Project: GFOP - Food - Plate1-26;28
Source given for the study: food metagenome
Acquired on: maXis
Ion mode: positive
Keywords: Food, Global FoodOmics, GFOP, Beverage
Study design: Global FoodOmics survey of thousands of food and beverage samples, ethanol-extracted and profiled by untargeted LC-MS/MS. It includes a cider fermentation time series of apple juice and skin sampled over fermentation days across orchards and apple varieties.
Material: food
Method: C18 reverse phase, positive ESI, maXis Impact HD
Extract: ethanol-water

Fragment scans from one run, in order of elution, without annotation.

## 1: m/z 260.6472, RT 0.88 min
110.0711 [100]; 156.0767 [69]; 127.0863 [54]; 70.0657 [41]; 155.0815 [27]; 111.0736 [5]; 183.1497 [5]; 157.0791 [5]; 95.0599 [4]; 128.0896 [4]; 86.0969 [3]; 83.0607 [3]; 93.0446 [3]

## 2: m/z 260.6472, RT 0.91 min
110.0710 [100]; 156.0766 [74]; 127.0863 [48]; 70.0658 [40]; 155.0811 [27]; 183.1488 [6]; 111.0728 [5]; 157.0795 [4]; 95.0599 [3]; 128.0892 [3]; 83.0609 [3]; 93.0446 [2]

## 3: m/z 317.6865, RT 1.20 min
110.0718 [100]; 129.1020 [29]; 235.1181 [20]; 217.1106 [18]; 263.1394 [15]; 166.0617 [13]; 70.0663 [12]; 136.0745 [12]; 207.1222 [11]; 149.0597 [8]; 126.0566 [7]; 93.0438 [6]; 181.1235 [5]; 162.1032 [5]; 228.1385 [5]; 122.0744 [5]

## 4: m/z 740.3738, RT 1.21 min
740.3743 [100]; 494.2703 [67]; 466.2772 [30]; 384.1699 [23]; 495.2684 [12]; 247.1093 [12]; 339.2005 [12]; 110.0712 [9]; 366.1607 [8]; 407.2362 [8]; 235.1222 [8]; 467.2828 [8]; 412.1699 [8]; 244.1316 [7]; 251.1500 [6]; 357.2144 [6]; 411.1669 [5]; 348.1515 [5]; 351.2517 [4]; 385.1703 [4]; 226.1184 [4]; 129.1017 [4]; 223.1581 [3]; 496.2800 [3]; 156.0759 [3]; 622.0253 [3]; 476.2623 [3]; 478.2462 [3]

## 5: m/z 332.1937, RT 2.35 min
156.0754 [100]; 253.1280 [48]; 183.1475 [30]; 235.1185 [26]; 110.0710 [26]; 149.0592 [23]; 70.0663 [18]; 157.0794 [7]; 184.1526 [7]; 105.0378 [7]; 199.1064 [6]; 207.1228 [6]; 171.1121 [5]; 86.0936 [5]; 187.1433 [5]; 166.0603 [5]; 120.0824 [5]; 154.0891 [4]; 129.1031 [4]; 254.1325 [4]; 211.1427 [4]; 215.1337 [4]

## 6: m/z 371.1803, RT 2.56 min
156.0762 [100]; 136.0753 [79]; 253.1281 [46]; 235.1182 [30]; 169.1325 [29]; 110.0708 [25]; 70.0665 [18]; 119.0479 [15]; 364.1574 [11]; 137.0779 [9]; 157.0781 [9]; 147.0442 [9]; 91.0540 [7]; 207.1245 [7]; 181.0988 [6]; 197.1278 [6]; 254.1308 [5]; 166.0612 [4]; 236.1254 [4]; 129.1025 [4]; 199.1055 [4]; 365.1662 [3]; 326.1759 [3]; 209.0925 [3]; 111.0740 [3]; 84.0796 [3]; 229.1187 [2]; 102.0557 [2]

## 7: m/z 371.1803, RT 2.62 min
156.0762 [100]; 136.0750 [91]; 253.1279 [58]; 110.0714 [30]; 235.1183 [28]; 169.1317 [28]; 364.1589 [16]; 70.0655 [16]; 119.0481 [13]; 147.0424 [12]; 91.0534 [9]; 137.0784 [8]; 254.1305 [7]; 197.1263 [7]; 157.0786 [7]; 181.0959 [6]; 207.1218 [6]; 326.1691 [5]; 166.0601 [5]; 236.1197 [4]; 201.1234 [3]; 209.0916 [3]; 229.1176 [3]; 199.1085 [3]; 191.1283 [3]; 365.1608 [2]; 290.1472 [2]; 227.1031 [2]

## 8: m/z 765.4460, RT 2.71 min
383.2265 [100]; 229.1534 [29]; 384.2302 [21]; 286.1754 [14]; 155.0813 [4]; 230.1558 [4]; 385.2325 [3]

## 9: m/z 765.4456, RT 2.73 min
383.2260 [100]; 229.1536 [28]; 384.2303 [22]; 286.1731 [13]; 155.0807 [5]; 230.1557 [4]; 405.2084 [3]; 385.2306 [2]; 337.2235 [2]; 252.1307 [2]

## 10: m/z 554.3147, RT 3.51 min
229.1533 [100]; 169.1324 [96]; 197.1272 [78]; 326.1689 [68]; 213.1219 [37]; 554.3135 [27]; 209.0902 [26]; 132.1009 [19]; 181.0962 [17]; 340.1842 [13]; 327.1723 [13]; 230.1564 [13]; 407.1895 [13]; 358.1955 [12]; 70.0655 [12]; 226.1168 [11]; 198.1287 [10]; 170.1361 [10]; 292.1270 [7]; 214.1247 [6]; 293.1119 [6]; 217.1315 [6]; 245.1257 [5]; 120.0795 [5]; 390.1637 [5]; 298.1743 [5]; 310.1389 [5]; 423.2218 [4]

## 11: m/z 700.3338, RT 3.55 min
212.1015 [100]; 586.2793 [78]; 697.3839 [61]; 586.7809 [53]; 201.1225 [48]; 373.2053 [31]; 183.1481 [28]; 698.3863 [26]; 480.7315 [26]; 184.1070 [23]; 325.1852 [21]; 211.1424 [20]; 229.1530 [18]; 167.0804 [16]; 587.2797 [16]; 422.2378 [15]; 213.1071 [14]; 481.2339 [14]; 309.1541 [13]; 584.3005 [11]; 70.0659 [10]; 229.1153 [8]; 195.0749 [8]; 535.3207 [8]; 202.1239 [7]; 693.3026 [7]; 374.2095 [6]; 394.2437 [6]

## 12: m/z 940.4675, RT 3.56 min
940.4675 [100]; 616.2904 [17]; 535.3205 [9]; 325.1856 [6]; 617.2925 [5]; 422.2374 [5]; 827.3835 [4]; 923.4452 [4]; 212.1012 [3]; 808.4119 [3]; 507.3261 [3]; 730.3347 [3]; 592.3403 [3]; 211.1430 [3]; 183.1485 [2]; 536.3228 [2]; 309.1544 [2]; 679.3731 [2]; 828.3854 [2]; 394.2425 [2]; 924.4459 [2]; 484.2362 [1]; 809.4146 [1]; 598.2790 [1]; 406.1528 [1]; 731.3358 [1]; 599.2681 [1]; 423.2411 [1]

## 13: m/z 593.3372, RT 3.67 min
136.0750 [100]; 334.1741 [46]; 365.1911 [35]; 261.1431 [27]; 249.1585 [14]; 478.2748 [11]; 419.2635 [11]; 110.0705 [11]; 251.1489 [10]; 335.1759 [9]; 347.1801 [9]; 277.1530 [9]; 366.1968 [8]; 171.1113 [7]; 447.2574 [7]; 137.0775 [6]; 221.0905 [6]; 223.1543 [6]; 148.0599 [6]; 86.0964 [6]; 593.3361 [5]; 193.0965 [5]; 273.1541 [5]; 424.2070 [4]; 200.1392 [3]; 256.1285 [3]; 306.1799 [3]; 479.2768 [3]

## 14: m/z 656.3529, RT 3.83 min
136.0750 [100]; 292.1281 [69]; 181.0966 [61]; 582.3339 [55]; 421.1699 [32]; 169.1332 [23]; 275.1005 [19]; 583.3339 [18]; 197.1284 [17]; 525.3126 [15]; 293.1314 [14]; 446.2729 [13]; 258.1059 [12]; 264.1332 [12]; 137.0783 [11]; 245.1124 [10]; 656.3529 [9]; 155.0807 [9]; 446.7726 [9]; 329.1905 [7]; 258.0769 [7]; 183.1503 [7]; 422.1746 [6]; 182.0995 [6]; 653.2969 [6]; 404.1447 [6]; 246.1149 [6]; 230.1137 [6]

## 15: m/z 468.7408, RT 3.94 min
187.1068 [100]; 110.0710 [44]; 142.0853 [23]; 251.1493 [19]; 223.1550 [18]; 244.0910 [14]; 127.0863 [13]; 188.1098 [12]; 365.1924 [11]; 116.0701 [9]; 215.1026 [9]; 466.2387 [9]; 226.0806 [7]; 449.2161 [6]; 448.2280 [5]; 169.0963 [5]; 86.0960 [5]; 102.0551 [4]; 170.0807 [4]; 347.1822 [4]; 348.1653 [4]; 263.1389 [4]; 366.1953 [4]; 234.1257 [4]; 357.1732 [3]; 229.1533 [3]; 252.1513 [3]; 194.0924 [3]

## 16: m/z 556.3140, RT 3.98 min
247.1099 [100]; 211.1432 [54]; 183.1484 [27]; 360.1906 [26]; 263.1372 [20]; 556.3123 [14]; 248.1132 [13]; 310.2097 [11]; 169.1322 [9]; 197.1267 [9]; 70.0658 [8]; 213.1225 [6]; 229.1547 [6]; 212.1461 [6]; 361.1934 [5]; 326.2061 [5]; 346.1761 [5]; 249.1073 [4]; 86.0963 [4]; 126.0552 [4]; 264.1436 [3]; 184.1500 [2]; 443.2286 [2]; 407.2623 [2]

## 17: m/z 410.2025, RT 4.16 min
263.1356 [100]; 120.0792 [62]; 70.0648 [19]; 264.1394 [16]; 217.1307 [14]; 121.0820 [5]; 245.1238 [5]; 166.0847 [4]; 103.0527 [4]; 410.2007 [3]; 219.1443 [3]

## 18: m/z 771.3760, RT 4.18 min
284.1351 [100]; 397.2191 [59]; 771.3772 [51]; 525.2766 [51]; 582.3277 [35]; 227.1711 [34]; 292.1255 [32]; 136.0739 [31]; 256.1409 [31]; 199.1782 [29]; 247.1069 [28]; 769.4301 [27]; 526.2791 [23]; 421.1662 [17]; 357.1563 [17]; 695.4062 [16]; 181.0932 [16]; 285.1367 [16]; 647.3337 [15]; 258.1034 [12]; 583.3306 [11]; 398.2199 [11]; 390.2350 [10]; 497.2794 [10]; 242.1456 [10]; 125.0689 [10]; 414.2452 [9]; 86.0956 [9]

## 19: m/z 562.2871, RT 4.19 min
263.1356 [100]; 120.0790 [29]; 226.1516 [26]; 536.2792 [24]; 264.1389 [17]; 70.0649 [14]; 373.2186 [14]; 326.1666 [14]; 129.1006 [13]; 217.1306 [12]; 389.2128 [11]; 166.0841 [10]; 169.1317 [9]; 537.2828 [9]; 245.1254 [8]; 209.0896 [8]; 197.1259 [7]; 181.0949 [7]; 303.1719 [6]; 136.0731 [5]; 355.2077 [5]; 489.2296 [5]; 518.2673 [5]; 261.1207 [4]; 508.2849 [4]; 320.1564 [4]; 560.3353 [4]; 292.1618 [4]

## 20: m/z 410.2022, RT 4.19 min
263.1355 [100]; 120.0789 [56]; 264.1388 [17]; 70.0648 [16]; 217.1311 [13]; 166.0845 [7]; 245.1260 [5]; 121.0821 [5]; 410.2003 [4]; 110.0693 [4]; 155.0809 [3]; 183.1462 [3]; 169.1313 [2]; 218.1351 [2]; 197.1260 [2]; 171.0731 [2]

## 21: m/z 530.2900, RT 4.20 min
229.1521 [100]; 155.0792 [52]; 127.0852 [30]; 230.1555 [14]; 120.0789 [8]; 284.1353 [7]; 302.1459 [6]; 70.0648 [5]; 156.0827 [5]; 376.2184 [4]; 217.1307 [4]; 183.1471 [3]; 274.1532 [3]; 245.1264 [3]; 530.2902 [3]; 128.0895 [3]; 129.0992 [2]

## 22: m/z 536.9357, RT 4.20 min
229.1520 [100]; 211.1412 [53]; 183.1470 [31]; 263.1354 [15]; 310.2084 [15]; 230.1549 [13]; 169.1312 [12]; 70.0651 [8]; 197.1258 [8]; 212.1441 [6]; 129.1003 [6]; 136.0748 [5]; 328.2189 [5]; 120.0793 [4]; 226.1519 [4]; 184.1507 [3]; 425.2719 [3]; 264.1387 [3]; 217.1301 [3]; 342.2333 [3]; 311.2130 [2]; 213.1218 [2]; 407.2601 [2]; 292.1979 [2]; 86.0956 [2]; 126.0543 [2]

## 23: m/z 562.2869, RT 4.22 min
263.1355 [100]; 120.0789 [34]; 560.3345 [32]; 226.1519 [31]; 536.2780 [27]; 264.1383 [20]; 70.0650 [16]; 129.1003 [16]; 217.1303 [15]; 373.2181 [14]; 326.1665 [14]; 169.1309 [12]; 197.1263 [12]; 389.2138 [12]; 166.0845 [11]; 447.2522 [11]; 245.1258 [10]; 537.2830 [10]; 209.0895 [9]; 181.0946 [9]; 136.0746 [7]; 355.2082 [7]; 303.1718 [6]; 320.1568 [5]; 518.2679 [5]; 292.1612 [5]; 261.1192 [4]; 489.2287 [4]

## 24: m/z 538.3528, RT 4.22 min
229.1516 [100]; 211.1414 [60]; 183.1468 [35]; 215.1360 [19]; 538.3524 [15]; 230.1550 [13]; 310.2086 [13]; 212.1442 [8]; 169.1318 [7]; 70.0648 [7]; 197.1259 [6]; 328.2180 [5]; 184.1503 [4]; 311.2111 [3]; 425.2694 [3]; 407.2601 [3]; 263.1355 [2]; 86.0957 [2]; 126.0531 [2]; 292.1987 [2]; 324.2254 [2]; 216.1399 [2]

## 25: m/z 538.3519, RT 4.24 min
229.1514 [100]; 211.1410 [86]; 215.1360 [61]; 183.1467 [55]; 538.3527 [20]; 169.1309 [14]; 70.0649 [13]; 310.2077 [13]; 230.1545 [13]; 212.1437 [12]; 197.1263 [9]; 328.2178 [8]; 216.1392 [7]; 324.2230 [7]; 184.1500 [6]; 86.0949 [6]; 342.2348 [5]; 425.2693 [5]; 292.1981 [3]; 126.0529 [3]; 136.0743 [3]; 407.2602 [3]; 306.2120 [2]; 120.0792 [2]; 155.1518 [2]

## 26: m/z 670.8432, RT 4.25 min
201.1205 [100]; 634.3214 [69]; 300.1874 [60]; 173.1259 [57]; 270.1158 [33]; 635.3246 [23]; 217.1304 [20]; 136.0737 [20]; 245.1254 [14]; 337.2190 [14]; 521.2532 [14]; 502.2707 [12]; 202.1235 [12]; 480.2491 [10]; 439.7239 [10]; 301.1907 [10]; 521.7549 [9]; 537.2697 [9]; 365.2127 [9]; 235.1407 [9]; 474.2748 [7]; 155.0787 [7]; 110.0695 [7]; 317.6649 [7]; 261.1194 [6]; 174.1298 [6]; 440.2234 [6]; 617.2991 [5]

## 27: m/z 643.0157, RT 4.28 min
136.0735 [100]; 249.1564 [60]; 183.1455 [39]; 155.0789 [33]; 351.1995 [24]; 268.1617 [24]; 277.1512 [21]; 530.3304 [20]; 175.1167 [20]; 86.0947 [19]; 464.7449 [18]; 211.1408 [18]; 101.0691 [17]; 137.0758 [14]; 465.2487 [14]; 379.1932 [14]; 266.1100 [13]; 292.1239 [13]; 181.0934 [12]; 240.1671 [12]; 367.2300 [12]; 310.2083 [12]; 159.0888 [11]; 127.0848 [11]; 284.1365 [11]; 250.1580 [10]; 120.0786 [10]; 256.1393 [10]

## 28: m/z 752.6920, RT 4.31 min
341.1774 [100]; 244.1263 [62]; 213.1210 [35]; 525.2767 [21]; 245.1261 [19]; 443.2570 [18]; 284.1346 [18]; 542.3270 [17]; 342.1792 [16]; 120.0795 [13]; 344.1917 [13]; 526.2694 [13]; 229.1514 [12]; 395.2215 [11]; 621.7844 [11]; 147.0733 [11]; 445.2746 [10]; 346.2103 [10]; 397.2183 [10]; 256.1408 [10]; 296.1570 [9]; 670.2703 [9]; 278.1470 [8]; 367.2281 [8]; 273.1514 [7]; 217.1322 [7]; 516.7181 [7]; 514.3277 [6]

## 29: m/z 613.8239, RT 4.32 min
201.1207 [100]; 520.2808 [88]; 173.1263 [77]; 300.1878 [41]; 156.0749 [36]; 337.2191 [31]; 521.2835 [26]; 365.2136 [26]; 136.0737 [22]; 366.2103 [21]; 217.1306 [19]; 423.2294 [18]; 245.1252 [13]; 155.0795 [13]; 202.1238 [10]; 235.1410 [10]; 252.1309 [10]; 382.7032 [9]; 183.1468 [9]; 464.2345 [8]; 174.1292 [7]; 338.2210 [7]; 301.1903 [6]; 383.2091 [5]; 261.1205 [5]; 110.0697 [5]; 522.2864 [5]; 464.7349 [5]

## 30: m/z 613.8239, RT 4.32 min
201.1210 [100]; 520.2811 [84]; 173.1264 [83]; 156.0751 [42]; 300.1883 [38]; 337.2196 [32]; 521.2838 [26]; 136.0740 [25]; 365.2137 [24]; 217.1309 [22]; 366.2107 [22]; 423.2298 [18]; 155.0796 [15]; 245.1255 [13]; 252.1310 [11]; 202.1240 [11]; 235.1413 [11]; 183.1474 [11]; 174.1295 [9]; 382.7039 [8]; 464.2350 [8]; 338.2219 [7]; 301.1910 [7]; 522.2867 [5]; 261.1201 [5]; 233.1257 [5]; 120.0789 [5]; 383.2109 [5]

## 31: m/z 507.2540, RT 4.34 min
263.1355 [100]; 217.1311 [38]; 264.1393 [17]; 245.1251 [12]; 70.0648 [11]; 120.0791 [9]; 218.1342 [7]; 410.2023 [6]; 507.2541 [2]; 265.1429 [2]

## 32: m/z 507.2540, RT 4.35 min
263.1357 [100]; 217.1308 [39]; 264.1384 [17]; 70.0648 [13]; 245.1251 [12]; 120.0797 [11]; 218.1342 [7]; 410.2029 [6]; 166.0844 [3]; 246.1290 [2]

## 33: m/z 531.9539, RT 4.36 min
120.0794 [100]; 219.1467 [52]; 217.1309 [28]; 129.1004 [26]; 247.1405 [25]; 227.0997 [24]; 245.1259 [17]; 169.0944 [15]; 199.1049 [14]; 516.7827 [12]; 141.1015 [12]; 326.1665 [12]; 186.1218 [12]; 529.2313 [11]; 240.1299 [11]; 517.2824 [10]; 136.0735 [9]; 220.1484 [9]; 382.1711 [8]; 228.1020 [7]; 70.0648 [7]; 246.1786 [7]; 462.2256 [6]; 121.0844 [6]; 316.1602 [6]; 248.1431 [6]; 218.1331 [5]; 84.0821 [5]

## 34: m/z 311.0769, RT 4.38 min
156.0746 [100]; 156.0094 [40]; 108.0431 [35]; 92.0485 [20]; 311.0760 [19]; 245.0996 [12]; 154.0591 [11]; 173.0566 [9]; 218.0203 [8]; 155.0667 [8]; 157.0776 [7]; 230.0759 [5]; 141.0512 [4]; 127.0481 [4]; 110.0584 [3]; 125.0563 [3]; 109.0455 [2]; 157.0122 [2]

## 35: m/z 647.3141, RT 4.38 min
415.2287 [100]; 183.1470 [99]; 211.1411 [83]; 205.0963 [50]; 318.1769 [38]; 416.2306 [27]; 233.0925 [20]; 157.0952 [20]; 184.1499 [13]; 330.1433 [11]; 188.0680 [11]; 212.1444 [8]; 319.1805 [8]; 206.0988 [7]; 70.0651 [6]; 333.0576 [5]; 159.0902 [5]; 443.2285 [4]; 334.0617 [4]; 417.2331 [4]; 335.0577 [3]; 546.2645 [3]; 342.1809 [2]; 397.2187 [2]; 647.3125 [2]; 229.1524 [2]; 234.0954 [2]; 86.0957 [2]

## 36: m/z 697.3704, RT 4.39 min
136.0737 [100]; 249.1561 [57]; 277.1502 [35]; 183.1466 [15]; 292.1246 [15]; 464.7462 [15]; 155.0793 [14]; 181.0945 [13]; 268.1607 [13]; 645.3592 [12]; 530.3341 [12]; 175.1166 [12]; 351.1985 [11]; 250.1595 [11]; 137.0765 [11]; 211.1403 [10]; 465.2481 [9]; 310.2078 [8]; 86.0956 [8]; 278.1533 [8]; 360.1879 [7]; 263.1350 [7]; 349.1451 [7]; 379.1910 [6]; 339.2336 [6]; 367.2300 [6]; 266.1126 [6]; 240.1665 [6]

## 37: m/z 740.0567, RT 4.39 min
302.1453 [100]; 136.0736 [83]; 264.1304 [79]; 292.1248 [64]; 405.2092 [43]; 247.1043 [41]; 464.7464 [37]; 213.1557 [33]; 388.1823 [31]; 530.3339 [28]; 183.1459 [26]; 734.0499 [26]; 268.1625 [23]; 645.3588 [23]; 175.1164 [23]; 86.0951 [23]; 155.0807 [22]; 465.2462 [21]; 185.1632 [20]; 351.1985 [20]; 734.3867 [20]; 249.1579 [19]; 303.1499 [18]; 416.1881 [18]; 213.1217 [17]; 274.1143 [17]; 228.1303 [16]; 326.2372 [16]

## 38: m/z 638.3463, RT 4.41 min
263.1355 [100]; 229.1515 [50]; 213.1571 [30]; 185.1624 [25]; 136.0738 [22]; 426.1961 [22]; 264.1383 [16]; 310.2076 [15]; 169.1313 [13]; 197.1259 [9]; 230.1546 [7]; 425.2708 [6]; 261.1200 [6]; 233.1252 [6]; 427.1994 [5]; 409.2748 [5]; 70.0651 [5]; 214.1599 [4]; 211.1412 [3]; 186.1651 [3]; 381.2802 [3]; 86.0959 [3]; 311.2124 [3]; 376.2170 [2]; 137.0765 [2]

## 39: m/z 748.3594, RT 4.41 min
415.2285 [100]; 211.1413 [56]; 183.1466 [49]; 416.2318 [27]; 318.1772 [22]; 546.2668 [16]; 203.1001 [14]; 316.1291 [13]; 284.1358 [13]; 185.0900 [13]; 205.0942 [12]; 104.0515 [10]; 748.3597 [10]; 342.1799 [10]; 431.1907 [9]; 184.1500 [7]; 525.2748 [7]; 314.1120 [7]; 212.1444 [7]; 397.2185 [7]; 175.1045 [6]; 544.2709 [6]; 256.1398 [6]; 136.0739 [6]; 334.1384 [6]; 319.1804 [5]; 229.1522 [5]; 159.0877 [5]

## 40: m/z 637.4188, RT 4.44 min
229.1512 [100]; 263.1356 [38]; 310.2084 [27]; 169.1314 [26]; 213.1569 [25]; 197.1259 [21]; 185.1623 [17]; 136.0742 [14]; 425.2692 [13]; 211.1411 [12]; 230.1548 [12]; 261.1194 [10]; 376.2168 [8]; 409.2777 [8]; 233.1246 [7]; 426.1950 [7]; 183.1464 [7]; 217.1315 [7]; 70.0647 [6]; 120.0799 [6]; 311.2119 [6]; 245.1233 [6]; 328.2176 [5]; 264.1385 [4]; 381.2807 [4]; 637.4222 [4]; 214.1602 [4]; 408.1851 [3]

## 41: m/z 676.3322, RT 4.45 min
263.1351 [100]; 226.1518 [26]; 120.0795 [22]; 136.0723 [18]; 217.1320 [18]; 264.1377 [17]; 376.1631 [15]; 181.0952 [14]; 166.0847 [13]; 245.1257 [12]; 129.0998 [11]; 104.0505 [11]; 389.2169 [10]; 326.1708 [10]; 169.1302 [9]; 197.1265 [9]; 229.0982 [8]; 213.1186 [8]; 209.0876 [8]; 201.1002 [8]; 676.3294 [8]; 229.1506 [7]; 70.0660 [7]; 199.1064 [6]; 489.2235 [6]; 377.1682 [6]; 417.2112 [6]; 183.1477 [6]

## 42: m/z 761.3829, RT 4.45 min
392.1877 [100]; 758.3845 [88]; 213.1210 [60]; 120.0805 [53]; 323.1683 [53]; 673.3338 [53]; 295.1364 [49]; 640.3558 [47]; 485.2318 [43]; 410.1989 [41]; 682.3396 [41]; 397.1585 [41]; 759.3792 [41]; 748.3620 [40]; 747.8641 [40]; 380.1647 [39]; 512.2773 [37]; 269.1042 [35]; 247.1071 [33]; 393.1902 [30]; 759.3384 [30]; 484.2849 [28]; 682.8387 [28]; 226.1147 [27]; 245.1274 [26]; 187.1053 [26]; 395.2217 [26]; 337.2195 [25]

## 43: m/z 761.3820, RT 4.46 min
392.1859 [100]; 323.1671 [69]; 213.1212 [64]; 758.3774 [60]; 380.1658 [56]; 485.2330 [53]; 640.3588 [48]; 120.0788 [45]; 673.3301 [43]; 269.1041 [41]; 295.1365 [39]; 748.3586 [36]; 410.1984 [36]; 747.8590 [36]; 682.3418 [35]; 397.1575 [32]; 682.8413 [32]; 159.1111 [30]; 302.1439 [29]; 395.2232 [28]; 226.1148 [28]; 512.2777 [28]; 247.1072 [27]; 363.1710 [27]; 273.1414 [27]; 759.3838 [26]; 485.7328 [25]; 759.3282 [25]

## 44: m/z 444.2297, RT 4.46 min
116.0686 [100]; 136.0728 [71]; 155.0788 [56]; 120.0784 [52]; 233.1258 [45]; 217.1288 [39]; 261.1226 [37]; 245.1256 [36]; 70.0649 [33]; 183.1466 [33]; 408.1858 [32]; 337.2175 [30]; 204.1366 [23]; 399.1980 [20]; 302.1449 [19]; 127.0835 [15]; 415.1913 [14]; 318.1348 [14]; 240.1649 [13]; 246.1267 [12]; 86.0940 [12]; 169.1302 [12]; 218.1342 [11]; 400.1984 [11]; 137.0785 [10]; 252.1283 [9]; 233.1012 [9]; 390.1623 [9]

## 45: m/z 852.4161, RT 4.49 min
392.1870 [100]; 640.3566 [96]; 323.1667 [60]; 410.1974 [58]; 621.7851 [44]; 516.7188 [41]; 641.3585 [36]; 818.8920 [36]; 819.3944 [33]; 395.2224 [32]; 526.2617 [32]; 295.1359 [31]; 769.3588 [30]; 491.2527 [30]; 622.2862 [29]; 670.2679 [28]; 120.0790 [28]; 159.1103 [25]; 393.1888 [25]; 517.2194 [24]; 226.1156 [24]; 673.3265 [23]; 187.1044 [21]; 231.1668 [21]; 296.1537 [21]; 819.8947 [21]; 313.1462 [19]; 212.1368 [19]

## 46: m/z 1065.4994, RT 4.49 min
415.2275 [100]; 950.9440 [69]; 1065.4985 [69]; 951.4450 [63]; 212.0998 [51]; 951.9473 [35]; 211.1412 [26]; 416.2306 [25]; 845.3972 [19]; 952.4464 [19]; 183.1463 [17]; 422.2332 [17]; 845.8987 [15]; 201.1205 [12]; 546.2651 [10]; 846.3990 [9]; 309.1507 [8]; 318.1759 [8]; 184.1061 [8]; 440.2069 [7]; 848.8995 [7]; 326.1670 [6]; 394.2407 [6]; 205.0947 [6]; 229.1152 [6]; 849.3978 [6]; 952.9453 [6]; 650.3383 [6]

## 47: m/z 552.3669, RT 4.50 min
229.1512 [100]; 211.1410 [49]; 183.1463 [34]; 552.3670 [17]; 230.1543 [13]; 324.2224 [13]; 212.1438 [7]; 342.2332 [6]; 70.0650 [5]; 439.2841 [4]; 86.0951 [4]; 184.1496 [4]; 306.2124 [3]; 325.2271 [3]; 421.2736 [2]

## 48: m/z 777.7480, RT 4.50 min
242.1460 [100]; 405.2072 [56]; 136.0734 [42]; 131.1158 [34]; 249.1551 [23]; 277.1510 [23]; 86.0957 [22]; 292.1247 [19]; 464.7462 [18]; 225.1201 [17]; 518.2893 [16]; 183.1470 [15]; 530.3347 [15]; 175.1166 [14]; 761.4193 [13]; 761.9189 [13]; 243.1497 [12]; 351.1987 [12]; 777.7506 [12]; 406.2109 [11]; 465.2470 [11]; 268.1614 [11]; 211.1416 [11]; 645.3582 [10]; 155.0780 [10]; 367.2274 [10]; 213.1198 [9]; 762.4157 [8]

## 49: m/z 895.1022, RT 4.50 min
640.3569 [100]; 392.1870 [45]; 641.3606 [36]; 323.1661 [35]; 410.1972 [31]; 491.2539 [25]; 476.2554 [24]; 594.3519 [17]; 543.3047 [16]; 302.1465 [15]; 266.1206 [14]; 673.3271 [13]; 395.2220 [13]; 526.2618 [13]; 367.2279 [12]; 509.2650 [12]; 120.0789 [11]; 685.8137 [11]; 212.1370 [11]; 187.1052 [10]; 492.2542 [10]; 226.1156 [10]; 159.1104 [10]; 295.1363 [10]; 393.1905 [10]; 295.1701 [10]; 883.4345 [9]; 382.2021 [9]

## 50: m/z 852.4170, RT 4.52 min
392.1876 [100]; 640.3569 [93]; 323.1673 [66]; 410.1974 [53]; 621.7865 [48]; 516.7186 [40]; 641.3583 [35]; 819.3951 [34]; 295.1357 [34]; 395.2238 [33]; 818.8932 [33]; 622.2872 [32]; 670.2689 [31]; 120.0788 [31]; 491.2534 [30]; 526.2632 [30]; 769.3600 [28]; 159.1105 [27]; 187.1050 [24]; 673.3282 [24]; 296.1552 [23]; 517.2215 [23]; 393.1890 [22]; 278.1459 [21]; 226.1159 [20]; 819.8962 [18]; 212.1363 [18]; 231.1671 [17]

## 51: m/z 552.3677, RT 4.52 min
229.1513 [100]; 211.1408 [54]; 183.1470 [34]; 552.3676 [15]; 324.2234 [12]; 230.1545 [11]; 342.2331 [6]; 212.1433 [6]; 70.0649 [6]; 86.0951 [4]; 439.2828 [4]; 184.1485 [4]; 306.2134 [3]; 325.2261 [3]; 421.2771 [3]; 126.0529 [2]; 136.0736 [2]
